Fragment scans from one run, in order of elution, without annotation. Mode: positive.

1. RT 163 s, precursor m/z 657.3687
90.9811;4
256.1255;3
273.0668;3
279.0899;3
295.0528;3
329.1712;3
399.0548;3
421.0595;4
459.0341;3
462.9727;3
483.1049;3
484.1273;5
510.0909;3
515.1002;5
542.8107;3
577.1263;4
655.3406;3
657.3674;100

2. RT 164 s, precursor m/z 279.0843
83.0196;11
168.9556;9
171.0693;9
217.0861;7
232.1167;14
243.0536;9
247.0452;9
258.0346;7
261.0751;66
275.9698;8
279.0806;100

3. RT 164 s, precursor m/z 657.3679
80.9499;9
177.1131;7
179.0693;7
226.8948;7
255.1136;6
323.0721;7
384.9556;5
406.0966;8
428.9505;5
432.9214;6
476.0892;6
514.2424;6
522.0014;9
532.8256;5
570.8008;6
636.3286;6
646.3187;7
657.3690;100

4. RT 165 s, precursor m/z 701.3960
173.1316;3
238.0556;3
316.8956;3
319.1444;3
370.9696;3
455.7569;4
463.2178;3
483.2646;3
538.9352;3
565.9293;4
589.4663;4
626.6602;3
634.3447;3
644.0118;100
645.0133;10
686.9532;5
695.8413;3
701.3940;99

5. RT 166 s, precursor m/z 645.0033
83.0237;64
140.8716;86
227.0299;54
233.0431;36
288.9191;37
299.0579;36
368.1914;43
381.0304;52
386.0191;45
398.0193;45
407.9539;36
468.1847;68
513.9260;37
531.8676;52
568.8784;55
574.9603;66
575.0934;100
629.9606;45

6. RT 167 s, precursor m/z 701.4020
148.9958;2
173.1256;3
177.0548;4
207.1639;4
243.1479;5
274.0963;4
408.9355;3
422.7767;4
469.9738;4
504.2889;4
538.0630;3
547.1923;3
580.8984;5
588.7856;4
600.9024;4
644.0130;100
644.9068;3
645.0213;11

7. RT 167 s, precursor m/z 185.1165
75.0269;8
84.9572;10
123.1162;9
143.0877;8
145.1065;12
145.9443;7
163.0043;7
163.1159;18
166.0011;8
175.0238;10
181.1278;12
185.1151;100

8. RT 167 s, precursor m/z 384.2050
140.0684;14
177.1148;8
188.1012;11
209.1512;6
269.0681;5
300.9633;8
384.2065;100

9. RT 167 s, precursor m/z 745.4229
176.0663;9
192.1012;8
286.1477;5
392.0996;10
396.8049;6
425.0521;6
447.0157;6
469.2365;5
489.9236;6
514.1820;7
517.8226;6
524.7917;6
530.8010;6
628.8360;6
661.1218;5
733.4094;6
741.8674;7
745.4228;100

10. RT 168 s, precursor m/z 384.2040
82.9465;7
133.0862;17
252.9949;7
285.9536;7
336.9665;5
341.0574;7
373.2242;8
381.6767;5
382.1942;11
384.2020;100

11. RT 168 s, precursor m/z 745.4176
129.0522;7
135.0063;7
201.1214;7
226.1524;8
269.7417;10
270.2659;7
332.9981;9
355.1320;6
375.0836;8
531.1917;7
547.3512;11
556.9753;8
576.5535;8
606.9489;7
644.9166;7
681.3372;8
690.0705;8
745.4188;100

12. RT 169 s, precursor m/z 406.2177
158.9629;4
177.0791;4
224.0395;4
229.0635;6
236.0400;5
249.1223;3
269.0445;5
280.0032;5
294.9507;4
296.8312;7
317.1971;4
322.8982;4
339.1750;4
365.9947;3
385.0028;5
397.9149;3
403.7228;7
406.2171;100

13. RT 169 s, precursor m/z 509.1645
91.0542;8
224.8848;10
311.1311;10
312.8730;8
313.1283;12
318.0474;9
333.0506;11
333.1320;100
334.1290;31
335.1279;11
372.9196;11
390.0417;9
448.2023;9
452.2969;11
458.2059;13
458.5257;14
482.9174;9
507.1505;13

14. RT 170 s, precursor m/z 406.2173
89.0614;9
167.1474;10
175.0967;11
188.0961;10
226.0794;11
233.0822;7
243.1273;9
247.0695;7
261.1294;7
263.0887;7
274.9232;7
288.9802;9
296.1618;7
338.1804;8
362.9936;8
366.0179;7
403.7205;11
406.2153;100

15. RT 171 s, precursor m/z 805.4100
159.0934;11
220.0346;8
245.1802;9
250.0862;6
317.1284;6
456.1779;7
457.1710;8
470.2405;9
488.2307;7
490.2968;14
516.2164;7
543.2186;12
656.3011;8
713.8928;7
787.3929;6
788.3979;10
803.4171;7
805.4065;100

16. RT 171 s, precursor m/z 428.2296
89.0592;5
133.0896;5
142.9389;4
165.0938;5
177.1124;4
188.1141;5
210.9479;5
220.0276;4
233.0751;3
238.0863;3
253.1354;3
277.0209;5
283.1403;3
301.1454;4
354.0332;3
385.0931;4
425.7209;6
428.2302;100

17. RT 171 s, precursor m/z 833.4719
207.0648;8
212.1020;5
314.0682;7
339.1960;6
353.2207;5
547.2178;8
572.9824;7
604.9274;9
644.0439;6
653.8510;7
659.0466;7
660.1946;7
674.0511;6
727.4404;7
770.9469;6
794.3133;6
798.0556;5
833.4745;100

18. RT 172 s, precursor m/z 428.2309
89.0619;6
124.0811;6
133.0851;6
170.0597;5
177.0827;4
178.1120;5
253.1375;4
272.1269;8
308.9581;7
325.1111;4
327.9799;5
331.8960;4
350.9959;3
370.8300;3
374.0674;7
385.3056;6
409.1304;5
428.2298;100

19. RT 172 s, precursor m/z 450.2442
89.0612;3
151.0110;3
203.0686;2
214.9220;3
259.0977;4
273.2224;3
301.9838;3
312.2003;3
347.1754;3
366.8575;3
373.0516;3
386.2456;4
394.2067;3
419.0979;3
430.5063;3
439.7505;5
447.2602;3
450.2463;100

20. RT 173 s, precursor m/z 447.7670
130.0858;100
133.0790;87
174.0361;77
175.0339;51
223.1325;38
273.1588;40
299.1384;45
311.1972;60
318.8783;85
373.2370;85
385.1384;55
385.2376;36
430.1559;53
439.2615;55
439.7552;62
445.3134;36
446.0440;60

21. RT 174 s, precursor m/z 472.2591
83.0251;6
177.1111;4
189.0453;4
194.0878;6
195.0925;4
216.9233;6
247.1533;7
253.1940;4
284.1340;5
301.1102;4
337.8879;5
354.9276;4
382.0090;6
394.0401;4
413.0042;5
453.3014;4
470.2788;4
472.2549;100

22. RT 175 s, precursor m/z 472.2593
80.0587;8
89.0605;18
133.0819;8
157.1383;9
167.0663;7
197.1116;10
221.1112;9
243.1228;8
275.1364;8
276.1573;8
294.9685;8
304.9714;7
309.0361;9
360.8885;12
376.9731;8
381.9976;7
469.7506;8
472.2558;100

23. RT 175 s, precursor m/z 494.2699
89.0643;14
144.0741;5
210.1163;13
274.8150;6
299.1299;5
374.9355;4
377.0243;6
379.0967;6
391.1961;10
396.9931;4
425.1525;6
454.9562;6
464.1107;5
480.7429;5
484.7916;9
491.2798;5
492.2950;7
494.2704;100

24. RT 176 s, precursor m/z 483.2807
80.9518;13
89.0613;100
133.0878;92
144.0783;61
166.0899;71
177.1119;29
188.1029;90
199.1209;13
210.1163;51
232.1292;26
309.2203;12
327.2163;12
360.9884;13
408.2351;12
412.7294;12
421.0526;12
428.1350;13
480.2498;19

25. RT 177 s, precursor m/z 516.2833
89.0582;5
189.0473;7
205.1082;5
210.1489;4
211.1142;5
232.1196;5
240.8812;4
247.0925;4
272.1313;4
299.0994;4
320.1776;4
326.0716;4
384.8796;5
454.9049;4
506.2424;4
513.2640;4
513.7722;5
516.2813;100

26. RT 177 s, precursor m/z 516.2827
89.0614;6
124.0771;5
131.0686;4
132.9863;4
146.0950;4
175.0976;4
177.1196;5
220.0406;4
251.1287;4
283.1787;4
307.7851;6
316.9758;4
339.1038;5
357.3881;4
362.1092;5
436.3087;4
513.7701;4
516.2823;100

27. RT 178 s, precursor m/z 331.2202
76.0247;51
81.0722;45
106.0764;47
135.0067;39
155.0854;45
163.1127;36
189.1561;37
216.1005;36
216.1328;43
245.0367;45
253.1676;38
253.1939;36
255.1125;100
270.1378;39
282.1152;51
283.1077;97
289.0365;55
295.2040;60

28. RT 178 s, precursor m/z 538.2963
144.0790;7
163.0006;7
210.1173;6
219.1236;6
222.1485;6
232.1219;6
276.1546;5
277.1626;5
301.2135;6
331.2307;5
361.1744;5
422.7232;5
439.5135;5
491.0675;6
518.7217;5
527.8191;5
536.3229;5
538.2949;100

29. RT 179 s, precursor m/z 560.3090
80.9499;5
89.0604;4
133.0873;8
165.0927;5
166.0952;9
179.0805;4
207.0065;4
227.0467;4
232.1309;3
271.1651;6
300.8219;4
317.9202;4
359.1309;4
420.8755;4
521.7517;6
536.2025;5
557.2913;6
560.3097;100

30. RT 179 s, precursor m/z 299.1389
161.0958;7
181.0928;7
183.1752;11
197.1098;6
208.1133;4
211.0828;5
211.1255;6
237.1140;6
242.1185;7
257.1383;8
258.2519;7
267.1072;6
271.1503;20
283.1046;18
299.1408;100

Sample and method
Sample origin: Homo sapiens
Instrument: maXis
Preparation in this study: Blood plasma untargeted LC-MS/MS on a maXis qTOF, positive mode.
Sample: clinical group: after antibiotics; material: blood plasma; time: 480 min after dosing; method: LC-MS/MS positive mode maXis; treatment: probe drugs (omeprazole, dextromethorphan, caffeine, midazolam)
Dataset: INN - Drug Metabolism Blood
Tags: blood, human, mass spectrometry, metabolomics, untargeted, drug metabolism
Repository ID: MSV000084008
